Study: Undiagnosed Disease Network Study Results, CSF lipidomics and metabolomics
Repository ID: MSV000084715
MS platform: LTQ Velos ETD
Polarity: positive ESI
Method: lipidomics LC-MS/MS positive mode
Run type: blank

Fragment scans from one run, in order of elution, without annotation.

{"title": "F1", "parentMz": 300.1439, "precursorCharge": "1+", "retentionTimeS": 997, "masses": [109.1503, 116.9981, 171.1473, 185.0173, 189.2363, 194.1039, 202.1174, 206.2023, 226.1439, 228.0672, 232.2386, 236.0846, 240.1786, 254.3143, 256.0162, 257.2162, 283.2556], "heights": [13, 6, 4, 7, 4, 8, 8, 8, 33, 25, 21, 12, 23, 42, 15, 19, 100]}

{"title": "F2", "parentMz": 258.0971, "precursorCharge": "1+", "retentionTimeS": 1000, "masses": [57.0256, 70.9426, 72.0821, 107.1088, 129.0170, 139.0197, 168.0958, 173.1493, 181.1712, 183.1999, 186.0221, 195.1670, 196.9471, 197.9933, 198.9891, 200.1617, 206.1601, 212.0710, 213.1061, 216.7710, 222.0792, 239.1707, 240.1801, 241.2946], "heights": [7, 5, 4, 8, 4, 7, 19, 20, 3, 41, 19, 5, 6, 60, 26, 15, 18, 8, 12, 22, 3, 10, 100, 38]}

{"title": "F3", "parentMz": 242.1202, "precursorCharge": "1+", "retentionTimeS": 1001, "masses": [106.0796, 113.0543, 142.0251, 151.0890, 154.1884, 156.1743, 160.1068, 163.1652, 165.0830, 166.1832, 172.0884, 182.1044, 183.0756, 183.9125, 185.0162, 188.2361, 196.2102, 197.9152, 199.2201, 200.1019, 214.0618, 223.2664, 224.2546, 225.2005], "heights": [2, 6, 8, 4, 3, 9, 2, 5, 19, 7, 4, 87, 39, 22, 5, 9, 17, 19, 6, 54, 19, 7, 100, 10]}

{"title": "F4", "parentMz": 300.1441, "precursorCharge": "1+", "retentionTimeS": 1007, "masses": [105.9458, 125.0388, 186.1583, 198.0787, 200.8220, 226.1282, 238.9107, 240.2499, 240.9850, 241.9940, 244.9995, 256.1160, 282.2631, 283.1545, 288.0384, 288.8405], "heights": [11, 3, 5, 4, 14, 10, 11, 5, 3, 3, 7, 5, 30, 100, 12, 5]}

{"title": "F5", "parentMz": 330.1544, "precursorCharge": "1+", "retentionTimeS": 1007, "masses": [130.1173, 131.0876, 137.9673, 145.0879, 175.1049, 182.1924, 186.0937, 186.9155, 207.1670, 213.1862, 220.1954, 227.2547, 232.7970, 234.1523, 255.2078, 256.1248, 258.1579, 262.0311, 267.1591, 268.3298, 270.2225, 272.0392, 288.2705, 294.0779, 298.2663, 311.3790, 312.3416, 313.2887], "heights": [3, 2, 2, 24, 2, 3, 100, 5, 10, 3, 2, 2, 3, 3, 10, 2, 15, 3, 3, 26, 28, 9, 3, 3, 2, 18, 29, 8]}

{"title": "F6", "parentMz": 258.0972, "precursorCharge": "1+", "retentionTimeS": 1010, "masses": [76.1024, 90.1077, 123.0724, 149.0289, 156.1806, 164.0092, 183.1975, 184.1066, 184.9816, 187.0714, 189.1333, 190.2324, 195.1626, 198.9387, 200.0463, 201.1400, 211.0868, 212.0385, 214.0163, 215.2285, 220.0916, 226.1487, 230.1181, 239.1955, 240.2193, 241.2070], "heights": [4, 8, 4, 5, 5, 5, 10, 22, 8, 27, 24, 33, 20, 9, 30, 21, 4, 8, 30, 12, 10, 4, 10, 15, 100, 92]}

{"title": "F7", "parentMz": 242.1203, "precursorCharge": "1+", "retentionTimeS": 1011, "masses": [81.0482, 99.9146, 113.0338, 138.1026, 149.1849, 167.0735, 171.8593, 178.2124, 182.0838, 183.0069, 184.1440, 196.1262, 200.1368, 205.2511, 206.2568, 214.1943, 224.0951, 225.1190], "heights": [3, 11, 5, 2, 4, 4, 3, 5, 100, 36, 6, 4, 33, 3, 3, 5, 72, 23]}

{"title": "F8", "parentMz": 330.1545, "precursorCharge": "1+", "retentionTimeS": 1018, "masses": [73.0670, 87.0302, 123.9476, 145.1199, 164.9873, 185.9738, 197.0325, 207.1234, 216.8463, 245.1493, 256.2533, 258.0082, 258.9544, 268.3262, 269.7916, 272.2705, 273.1204, 274.1240, 283.0855, 298.1121, 311.2034, 312.1049, 313.0600], "heights": [5, 3, 2, 27, 2, 100, 2, 16, 6, 6, 4, 16, 5, 23, 10, 4, 5, 4, 2, 3, 8, 17, 14]}

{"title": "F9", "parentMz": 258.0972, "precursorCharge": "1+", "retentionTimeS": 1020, "masses": [59.0898, 130.0065, 155.1820, 159.1512, 165.1043, 170.0931, 181.1853, 181.8603, 183.1772, 190.1774, 198.2428, 198.8449, 200.0689, 216.1403, 239.2703], "heights": [31, 17, 27, 15, 50, 25, 58, 24, 100, 11, 99, 73, 44, 24, 11]}

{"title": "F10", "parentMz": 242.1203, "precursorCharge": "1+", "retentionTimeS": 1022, "masses": [110.0265, 138.1287, 148.1466, 153.1076, 165.1418, 166.1063, 170.2181, 171.1806, 177.2062, 182.1279, 183.1650, 184.1049, 199.2131, 200.0070, 205.2407, 206.2502, 209.2178, 214.1774, 224.1737, 225.1264], "heights": [3, 6, 5, 9, 14, 3, 8, 10, 7, 100, 39, 13, 5, 31, 8, 29, 5, 15, 95, 32]}

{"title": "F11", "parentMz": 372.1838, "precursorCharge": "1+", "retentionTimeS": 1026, "masses": [129.1082, 133.0665, 147.0875, 177.0003, 186.1321, 187.1505, 214.0848, 240.2582, 241.2256, 254.7271, 256.8861, 259.1880, 260.2061, 269.3070, 295.1954, 300.1076, 304.0029, 311.1434, 313.9343, 315.1733, 336.2289, 337.1603, 341.2792, 344.3596, 354.2973, 355.3223, 356.2508, 363.4336], "heights": [11, 6, 10, 8, 62, 29, 13, 5, 9, 10, 21, 10, 19, 32, 12, 14, 9, 11, 25, 11, 15, 8, 6, 10, 100, 79, 21, 15]}

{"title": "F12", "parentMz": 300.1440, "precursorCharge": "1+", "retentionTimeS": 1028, "masses": [109.1380, 162.1395, 168.0597, 195.1834, 201.1931, 208.2165, 225.1033, 225.7767, 234.0969, 239.0346, 241.1362, 242.2312, 243.9909, 264.3261, 268.2071, 282.1687, 283.2647], "heights": [9, 7, 10, 14, 8, 2, 5, 7, 8, 6, 10, 7, 3, 5, 6, 38, 100]}
